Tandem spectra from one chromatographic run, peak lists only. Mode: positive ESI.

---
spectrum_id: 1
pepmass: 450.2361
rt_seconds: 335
mz_values: [325.153,430.331,431.334,128.069,326.159,450.234,255.210,432.330,251.112,265.135,273.217,250.101,126.090,127.094,190.064,129.073,310.133,164.070,147.114,160.081,140.105,160.099,156.100,266.142,146.056,325.073,384.294,176.074]
intensity_values: [100,81,50,21,18,11,8,8,7,7,7,6,6,5,5,5,5,5,4,4,4,4,4,4,4,4,4,4]

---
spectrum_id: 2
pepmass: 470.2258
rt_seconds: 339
mz_values: [345.143,346.145,347.156,180.101,83.970,214.150,327.132,169.122,170.059,313.204,277.015,285.123,158.121,307.078,327.739,126.087,330.120,377.195,274.101,195.018,224.105,258.066,141.105,155.090,172.134,281.046,330.653,166.093]
intensity_values: [100,34,18,18,8,8,8,8,8,7,7,7,7,7,7,7,7,7,6,6,6,6,6,6,6,6,6,6]

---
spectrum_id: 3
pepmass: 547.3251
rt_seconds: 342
mz_values: [298.167,422.243,547.325,297.161,299.169,272.151,423.245,225.139,271.146,180.099,273.156,255.151,545.315,420.234,424.252,306.156,196.088,164.069,303.167,365.172,350.207,422.302,421.229,462.974,545.364,406.207,507.175,130.069]
intensity_values: [100,70,56,35,33,32,21,14,12,11,11,10,10,10,9,7,7,7,6,6,6,6,5,5,5,5,5,5]

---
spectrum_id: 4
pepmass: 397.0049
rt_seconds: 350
mz_values: [204.033,206.031,220.026,267.996,221.041,222.024,169.062,148.076,168.057,205.032,185.059,221.031,180.106,222.906,236.079,116.070,124.047,269.988,345.229,120.080,192.051,263.121,95.078,261.151,229.134,256.104,272.164,313.200]
intensity_values: [100,58,53,24,20,18,18,18,16,16,16,15,14,12,11,11,11,11,11,11,11,11,11,11,11,10,10,10]

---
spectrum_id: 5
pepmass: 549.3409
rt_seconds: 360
mz_values: [300.181,299.175,549.341,301.188,424.258,426.273,425.266,302.191,427.277,257.167,227.147,136.114,547.325,164.067,423.238,428.282,406.247,301.253,303.183,285.156,422.257,126.090]
intensity_values: [100,59,47,39,33,33,30,9,5,3,3,3,3,3,3,3,3,2,2,2,2,2]

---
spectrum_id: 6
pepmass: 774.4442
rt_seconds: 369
mz_values: [774.442,649.362,357.183,650.366,358.186,482.258,180.102,345.190,483.265,651.367,470.256,298.133,478.565,568.811,647.575,353.133,155.070,286.154,715.311,199.103,346.168,595.732,649.476,109.026,249.099,157.079,454.142,123.039]
intensity_values: [100,84,59,41,40,40,27,19,15,14,12,11,10,9,8,8,8,8,8,8,8,8,8,8,8,7,7,7]

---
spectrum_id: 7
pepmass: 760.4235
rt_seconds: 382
mz_values: [343.164,344.168,180.100,468.244,760.418,457.252,469.247,251.088,635.340,456.243,541.213,240.797,635.322,427.967,472.256,97.040,349.150,343.285,567.163,129.104,299.302,182.088,343.242,155.067,285.137,164.074,175.113,447.083]
intensity_values: [100,42,25,23,21,17,16,13,12,11,10,10,10,10,10,10,9,9,9,9,9,9,9,8,8,8,8,8]

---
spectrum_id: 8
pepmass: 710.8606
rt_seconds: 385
mz_values: [281.130,309.126,282.132,438.171,214.050,328.164,225.066,110.068,439.202,213.073,283.132,310.121,115.088,710.860,469.181,418.149,539.270,285.129,515.288,548.286,450.217,452.303,253.092,254.095,294.140,556.309,227.053,513.236]
intensity_values: [100,48,35,15,14,11,10,10,9,9,8,8,8,8,8,8,7,7,7,7,7,7,6,6,6,6,6,6]

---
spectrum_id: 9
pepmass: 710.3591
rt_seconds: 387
mz_values: [281.131,309.128,282.134,225.072,438.173,253.097,257.141,110.073,310.125,180.103,196.044,214.055,283.132,593.280,367.135,470.223,311.124,216.050,439.173,400.172,547.778,197.125,273.155,702.357,398.220,600.443,658.344,661.318]
intensity_values: [100,50,23,16,13,13,12,12,11,10,9,9,8,8,8,8,8,7,7,7,7,6,6,6,6,6,6,6]

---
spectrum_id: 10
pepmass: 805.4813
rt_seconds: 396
mz_values: [513.306,180.099,305.181,388.221,514.304,209.126,501.304,148.116,180.125,210.129,165.137,181.110,502.303,326.681,592.682,389.152,213.109,235.129,149.115,469.250,155.071,444.341,513.421,651.844,355.118,191.098,620.230,549.352]
intensity_values: [100,51,50,40,32,28,25,24,23,21,20,17,17,17,16,16,15,15,15,15,15,15,15,14,14,13,13,13]

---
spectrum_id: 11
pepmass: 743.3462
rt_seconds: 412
mz_values: [180.100,207.088,403.148,235.095,305.185,181.105,421.153,251.098,422.150,443.175,190.070,375.136,223.085,269.152,439.153,306.192,565.119,405.154,365.142,394.154,233.821,192.080,323.150,376.131,562.142,440.171,664.036,217.072]
intensity_values: [100,46,21,17,16,15,15,13,11,11,10,9,9,9,9,9,9,8,8,8,8,8,8,8,8,7,7,7]

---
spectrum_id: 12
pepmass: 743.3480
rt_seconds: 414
mz_values: [180.101,207.090,403.145,169.055,375.133,421.150,181.106,235.096,439.181,393.150,439.153,236.096,192.081,187.057,404.138,305.194,422.142,332.159,173.080,176.153,339.153,390.107,238.145,442.267,620.980,360.117,440.169,601.520]
intensity_values: [100,29,24,21,20,18,17,17,16,16,15,15,13,12,12,10,10,9,9,9,9,9,8,8,8,8,8,8]

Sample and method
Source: Homo sapiens
Instrument: maXis
Study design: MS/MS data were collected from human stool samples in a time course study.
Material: stool
Method: maXis instrument, MS/MS
Dataset: Human Stool Study from Human Stool
